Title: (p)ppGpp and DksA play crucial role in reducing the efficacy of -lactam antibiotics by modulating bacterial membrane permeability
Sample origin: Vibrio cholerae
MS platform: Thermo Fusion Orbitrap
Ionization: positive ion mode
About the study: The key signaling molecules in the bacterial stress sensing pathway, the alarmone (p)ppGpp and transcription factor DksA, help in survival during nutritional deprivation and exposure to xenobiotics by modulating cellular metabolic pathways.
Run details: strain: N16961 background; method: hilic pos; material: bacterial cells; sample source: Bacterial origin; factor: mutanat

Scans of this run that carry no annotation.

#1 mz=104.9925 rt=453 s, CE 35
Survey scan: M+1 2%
ms2 = [(102.3630,708),(102.3591,666),(101.6190,715),(96.9500,779),(84.5311,652),(71.4972,786),(64.0160,999),(62.5620,809),(61.1841,647)]

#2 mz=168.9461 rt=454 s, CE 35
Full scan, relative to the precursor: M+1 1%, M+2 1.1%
ms2 = [(134.1074,42),(128.9541,999),(96.0446,100),(62.9820,134)]

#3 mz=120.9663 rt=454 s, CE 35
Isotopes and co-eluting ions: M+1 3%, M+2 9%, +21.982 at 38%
ms2 = [(113.4376,493),(103.3151,469),(101.9969,487),(101.2390,460),(98.1839,459),(80.0499,793),(76.2032,448),(73.6778,596),(69.2392,422),(62.9820,999),(53.5648,465)]

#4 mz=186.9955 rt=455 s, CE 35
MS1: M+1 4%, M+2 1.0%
ms2 = [(163.8344,10),(146.9255,10),(128.9542,64),(104.9928,999),(70.9555,10),(62.0838,11)]

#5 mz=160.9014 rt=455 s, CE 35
ms2 = [(160.9019,999),(78.9561,217),(63.0521,177),(55.9706,185)]

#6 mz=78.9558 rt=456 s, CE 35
ms2 = [(63.9980,999),(63.3306,478),(60.0547,438),(52.2801,420)]

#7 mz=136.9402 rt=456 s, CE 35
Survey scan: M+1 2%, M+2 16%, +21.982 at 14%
ms2 = [(125.8962,392),(85.1085,380),(81.0702,999),(75.8832,338)]

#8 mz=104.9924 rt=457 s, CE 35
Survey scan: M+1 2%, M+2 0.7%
ms2 = [(91.0231,779),(89.2300,891),(64.3419,751),(64.0160,999),(57.8957,840),(57.6457,778),(55.3173,775),(51.4854,681)]

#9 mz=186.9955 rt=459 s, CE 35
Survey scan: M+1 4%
ms2 = [(170.1237,30),(146.9259,40),(128.9538,105),(126.0336,28),(104.9928,999),(55.9565,30)]

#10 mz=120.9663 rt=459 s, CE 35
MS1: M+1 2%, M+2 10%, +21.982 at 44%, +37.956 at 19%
ms2 = [(117.7082,885),(85.9486,847),(84.7147,836),(76.0706,835),(75.2892,888),(62.9820,999),(57.2812,920),(56.6052,784)]

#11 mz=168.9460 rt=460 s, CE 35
ms2 = [(128.9541,999),(113.1402,143),(96.0448,211)]

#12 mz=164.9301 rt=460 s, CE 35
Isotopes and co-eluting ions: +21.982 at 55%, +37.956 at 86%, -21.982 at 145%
ms2 = [(164.9309,335),(147.0731,271),(142.0354,416),(119.0193,999),(101.0089,548),(88.9468,297),(73.8853,284),(68.0790,270),(63.0860,287),(62.9820,310)]
